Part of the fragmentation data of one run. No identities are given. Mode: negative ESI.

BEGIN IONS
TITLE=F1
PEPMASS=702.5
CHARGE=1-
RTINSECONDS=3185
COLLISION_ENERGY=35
255.3 189
256.2 46
267.2 999
268.3 105
341.2 32
350.1 36
434.4 42
452.1 96
460.8 128
482.7 40
498.6 30
541.2 33
555.0 40
566.1 44
599.3 210
633.0 71
633.8 71
635.1 64
642.9 147
644.8 194
645.8 50
654.6 101
655.6 95
656.7 149
657.4 72
658.3 35
659.1 79
670.6 64
681.1 49
683.1 114
684.2 68
END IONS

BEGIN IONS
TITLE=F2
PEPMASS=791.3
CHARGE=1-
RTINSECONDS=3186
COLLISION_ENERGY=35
457.4 46
499.2 999
541.0 70
743.6 40
746.6 45
END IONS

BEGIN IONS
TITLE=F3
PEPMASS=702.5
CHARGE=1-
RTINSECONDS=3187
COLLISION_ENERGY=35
255.3 234
267.1 999
268.2 226
414.9 51
452.3 163
461.0 42
481.0 46
523.0 30
524.5 60
574.5 31
599.3 193
600.2 34
632.8 131
633.8 52
634.8 34
635.9 43
642.8 116
644.9 63
654.3 56
655.2 173
656.5 101
657.2 50
659.3 128
670.9 47
678.7 31
680.2 71
683.3 114
685.2 52
END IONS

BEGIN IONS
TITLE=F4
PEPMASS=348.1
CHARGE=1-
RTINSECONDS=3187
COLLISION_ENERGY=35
207.0 999
208.0 121
290.8 263
304.0 963
305.0 206
END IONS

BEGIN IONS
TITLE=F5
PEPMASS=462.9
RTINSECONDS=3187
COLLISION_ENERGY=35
160.8 44
218.9 42
220.9 68
267.2 35
286.7 45
395.0 43
402.6 37
403.9 127
404.8 999
405.8 167
415.8 50
417.0 112
418.0 40
418.9 34
420.0 31
END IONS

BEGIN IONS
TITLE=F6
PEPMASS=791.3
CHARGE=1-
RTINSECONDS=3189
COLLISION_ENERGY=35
457.3 38
499.2 999
541.2 80
702.8 32
747.0 45
END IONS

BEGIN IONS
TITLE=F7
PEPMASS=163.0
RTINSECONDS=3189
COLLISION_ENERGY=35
93.0 12
94.7 11
118.8 71
125.0 308
126.0 110
127.0 263
132.0 14
134.8 14
136.0 11
143.8 12
163.0 999
END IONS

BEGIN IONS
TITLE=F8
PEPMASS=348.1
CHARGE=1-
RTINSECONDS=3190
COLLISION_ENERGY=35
207.0 999
208.0 112
290.8 269
292.9 41
304.0 981
305.1 183
END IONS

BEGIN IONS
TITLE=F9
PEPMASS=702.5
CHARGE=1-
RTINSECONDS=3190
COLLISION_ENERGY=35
255.3 273
267.3 999
268.3 88
451.1 59
452.1 185
453.4 68
460.7 92
480.4 31
524.7 49
540.1 30
541.0 37
599.4 375
603.0 41
632.6 40
633.5 68
634.7 51
642.6 201
650.4 36
655.1 120
656.9 75
657.7 33
658.9 126
671.2 85
682.2 39
682.9 85
692.0 45
END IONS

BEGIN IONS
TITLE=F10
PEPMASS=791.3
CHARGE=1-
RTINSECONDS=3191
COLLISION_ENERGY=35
499.2 999
541.1 92
702.7 30
747.0 46
END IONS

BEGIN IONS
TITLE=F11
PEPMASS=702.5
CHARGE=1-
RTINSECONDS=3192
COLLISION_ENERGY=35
255.3 138
267.1 999
268.3 96
452.3 129
453.4 31
461.0 35
524.8 33
541.0 31
599.3 181
632.6 60
633.7 62
642.8 77
644.7 67
654.4 53
655.0 70
656.5 71
657.1 38
657.8 68
659.3 64
671.2 51
683.3 51
691.4 45
END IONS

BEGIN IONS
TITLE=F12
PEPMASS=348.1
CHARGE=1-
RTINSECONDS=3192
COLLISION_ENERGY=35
206.9 999
208.0 110
290.9 258
304.0 983
305.0 195
END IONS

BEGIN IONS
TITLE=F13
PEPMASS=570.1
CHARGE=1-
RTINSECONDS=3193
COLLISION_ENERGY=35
206.9 203
302.2 48
304.1 145
305.1 91
347.3 89
347.9 999
348.9 298
350.0 74
432.8 39
500.7 79
501.8 66
502.8 52
511.0 31
522.9 47
524.0 67
524.8 108
526.2 94
547.4 47
551.0 45
553.3 35
END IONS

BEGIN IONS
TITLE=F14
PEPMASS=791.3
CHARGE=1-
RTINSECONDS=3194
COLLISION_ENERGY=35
457.2 47
499.2 999
541.3 78
702.9 34
742.9 36
746.4 34
747.1 54
END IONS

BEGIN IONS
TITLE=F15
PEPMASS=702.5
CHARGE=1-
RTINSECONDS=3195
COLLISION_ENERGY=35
255.2 307
267.2 999
268.1 101
434.4 67
452.2 121
461.8 33
482.1 35
505.0 35
526.7 45
585.2 30
591.0 46
592.2 38
599.3 259
632.6 75
633.5 49
634.7 62
642.8 60
644.6 103
654.9 111
655.9 46
657.0 176
659.2 159
671.3 134
676.0 32
683.3 79
684.2 40
685.3 33
END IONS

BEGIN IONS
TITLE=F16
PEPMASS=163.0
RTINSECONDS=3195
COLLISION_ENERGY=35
94.0 24
103.9 36
118.9 77
125.0 230
126.6 155
134.9 60
136.0 16
144.0 18
162.9 999
END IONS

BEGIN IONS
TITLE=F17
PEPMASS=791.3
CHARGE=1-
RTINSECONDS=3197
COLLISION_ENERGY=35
499.3 999
541.2 121
702.7 32
722.1 40
743.3 92
744.3 44
746.9 55
END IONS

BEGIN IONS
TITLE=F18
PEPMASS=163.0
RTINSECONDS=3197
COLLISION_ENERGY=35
118.8 42
125.0 330
126.1 61
127.0 262
130.6 14
135.1 17
147.2 16
162.9 999
END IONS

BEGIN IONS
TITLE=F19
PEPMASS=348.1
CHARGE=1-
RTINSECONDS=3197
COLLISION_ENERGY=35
207.0 999
208.0 114
290.9 248
292.8 33
304.0 982
305.0 173
END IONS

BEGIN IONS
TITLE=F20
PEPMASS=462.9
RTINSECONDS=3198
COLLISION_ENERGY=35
218.9 54
220.8 50
267.3 43
395.0 65
403.7 114
404.8 999
405.9 138
417.0 310
417.7 32
418.8 43
445.1 35
END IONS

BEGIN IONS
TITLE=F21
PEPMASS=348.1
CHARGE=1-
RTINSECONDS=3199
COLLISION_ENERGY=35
207.0 999
208.0 104
291.0 241
292.9 61
304.0 980
305.0 178
END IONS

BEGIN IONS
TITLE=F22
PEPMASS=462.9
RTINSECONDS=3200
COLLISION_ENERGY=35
218.9 70
220.8 53
267.2 35
343.2 42
372.0 42
394.9 82
403.9 148
404.8 999
405.8 182
415.6 51
417.0 402
END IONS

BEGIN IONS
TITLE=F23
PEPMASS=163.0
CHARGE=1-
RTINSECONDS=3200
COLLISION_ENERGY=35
94.7 40
100.7 71
103.9 40
116.1 20
119.0 73
121.8 21
124.9 246
126.0 29
127.0 227
134.1 17
162.9 999
END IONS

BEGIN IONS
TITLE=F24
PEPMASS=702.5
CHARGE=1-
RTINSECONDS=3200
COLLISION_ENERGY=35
255.2 448
267.2 999
268.4 183
452.2 194
460.7 134
464.4 45
483.2 48
548.6 32
550.7 40
566.8 40
590.7 40
599.2 383
620.9 48
628.5 56
632.9 59
634.1 60
634.9 62
642.8 120
644.6 51
645.6 40
655.1 114
655.9 62
656.7 38
658.6 113
659.3 402
670.1 39
671.3 87
680.4 52
682.3 121
686.6 48
END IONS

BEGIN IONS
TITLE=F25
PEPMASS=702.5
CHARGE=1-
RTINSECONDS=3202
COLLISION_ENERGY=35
255.2 370
256.3 60
267.1 999
268.1 224
427.3 37
452.1 145
460.7 143
480.9 35
540.8 63
564.9 37
590.2 59
599.2 403
628.0 37
632.8 140
633.7 60
634.7 135
637.5 39
642.7 165
643.6 57
644.7 54
654.0 54
654.9 120
655.5 75
656.8 155
657.8 47
659.3 779
661.4 46
671.3 100
682.2 32
683.5 77
END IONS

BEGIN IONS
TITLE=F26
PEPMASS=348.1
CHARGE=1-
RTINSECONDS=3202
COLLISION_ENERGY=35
207.0 995
208.0 123
290.8 257
304.0 999
305.1 167
END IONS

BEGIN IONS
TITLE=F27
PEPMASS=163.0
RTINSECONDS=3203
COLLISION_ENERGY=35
102.9 95
118.0 48
118.9 201
120.0 31
121.9 23
124.8 342
126.0 179
126.8 591
133.9 29
162.9 999
END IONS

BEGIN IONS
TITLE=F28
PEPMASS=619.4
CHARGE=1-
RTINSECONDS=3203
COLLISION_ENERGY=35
201.2 99
287.2 94
313.1 134
353.2 76
366.0 60
394.2 62
415.8 58
433.9 128
441.7 83
447.0 73
459.2 67
463.2 117
465.0 326
466.9 59
471.5 87
481.6 63
482.7 301
484.0 122
493.0 64
509.3 71
520.4 73
528.0 59
537.1 152
549.7 199
550.5 234
551.7 454
552.6 206
555.4 149
571.9 138
573.8 999
574.9 98
577.4 86
583.2 79
599.1 92
600.2 237
603.3 67
END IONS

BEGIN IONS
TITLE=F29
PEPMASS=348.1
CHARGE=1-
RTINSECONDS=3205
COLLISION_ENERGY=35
207.0 958
208.0 124
290.9 258
304.0 999
305.0 207
END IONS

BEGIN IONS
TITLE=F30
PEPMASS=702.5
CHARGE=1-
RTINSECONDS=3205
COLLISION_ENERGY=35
255.3 295
256.1 43
267.2 886
268.2 127
452.2 119
461.7 87
464.0 34
481.1 73
538.0 39
541.0 50
590.1 33
599.3 289
603.3 40
618.5 32
632.7 36
640.2 38
642.8 98
644.0 65
644.8 101
652.7 58
654.8 34
655.5 79
656.2 51
657.0 61
659.2 999
659.8 76
671.2 42
680.2 31
682.5 55
683.4 60
684.5 33
END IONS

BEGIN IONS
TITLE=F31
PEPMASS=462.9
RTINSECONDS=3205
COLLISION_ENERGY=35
161.0 41
162.9 42
219.0 31
220.9 69
267.3 37
343.4 116
393.9 30
394.9 31
403.8 129
404.8 999
405.9 163
415.8 38
416.9 490
418.8 36
445.3 42
END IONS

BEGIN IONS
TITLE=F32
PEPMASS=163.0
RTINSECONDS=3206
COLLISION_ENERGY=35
71.0 25
94.9 35
125.0 115
127.0 170
145.1 23
162.9 999
END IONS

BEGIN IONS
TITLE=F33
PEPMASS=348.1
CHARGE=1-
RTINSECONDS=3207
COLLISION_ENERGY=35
207.0 990
208.0 119
291.0 282
304.0 999
305.0 198
END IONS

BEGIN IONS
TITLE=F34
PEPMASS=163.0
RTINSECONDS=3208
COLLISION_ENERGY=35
119.0 41
120.2 23
125.0 72
126.0 121
127.0 335
136.0 43
162.9 999
END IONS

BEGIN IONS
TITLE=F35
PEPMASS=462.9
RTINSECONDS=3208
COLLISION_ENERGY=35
161.0 32
219.0 57
220.9 60
267.2 35
343.4 34
394.5 44
395.2 30
403.8 99
404.8 999
405.9 155
415.7 54
417.0 405
445.2 56
447.2 33
END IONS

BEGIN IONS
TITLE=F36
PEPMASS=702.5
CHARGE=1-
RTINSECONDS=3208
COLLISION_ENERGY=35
255.3 310
256.4 63
267.1 917
268.2 218
306.2 44
388.3 43
428.8 35
452.2 169
460.6 33
524.8 61
541.1 75
599.4 281
612.7 31
624.1 31
631.4 33
633.9 94
635.1 45
642.8 198
643.9 33
644.8 58
654.2 50
657.5 64
659.2 999
669.2 43
681.9 34
685.2 104
END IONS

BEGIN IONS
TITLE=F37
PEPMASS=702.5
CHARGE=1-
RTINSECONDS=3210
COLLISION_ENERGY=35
255.3 231
267.3 999
268.2 123
452.1 138
453.2 34
526.7 33
541.1 64
564.9 37
566.8 30
599.3 140
632.7 72
633.8 34
642.8 123
643.8 55
655.0 72
655.9 73
656.9 38
657.6 35
658.5 73
659.3 435
671.3 43
680.2 42
683.4 47
END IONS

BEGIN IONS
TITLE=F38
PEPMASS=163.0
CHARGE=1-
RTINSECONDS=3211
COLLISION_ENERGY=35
119.0 185
125.0 121
125.9 96
126.9 284
127.8 61
162.9 999
END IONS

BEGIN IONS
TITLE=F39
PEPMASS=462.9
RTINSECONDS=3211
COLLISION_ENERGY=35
218.9 34
221.0 38
394.5 35
403.9 128
404.8 999
405.9 173
415.5 34
417.0 324
418.0 34
END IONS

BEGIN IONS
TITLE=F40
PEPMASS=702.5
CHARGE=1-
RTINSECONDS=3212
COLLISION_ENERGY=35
255.3 327
267.2 999
268.3 127
434.2 36
452.1 185
460.8 45
524.7 41
541.4 66
599.3 257
620.1 88
625.5 35
632.6 92
633.6 71
634.6 36
637.0 48
642.7 80
643.9 30
644.8 108
645.8 39
654.7 145
655.5 52
656.6 83
657.6 129
659.2 472
661.5 31
680.3 43
683.1 74
684.2 56
END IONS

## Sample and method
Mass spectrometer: Thermo Scientific LTQ FT
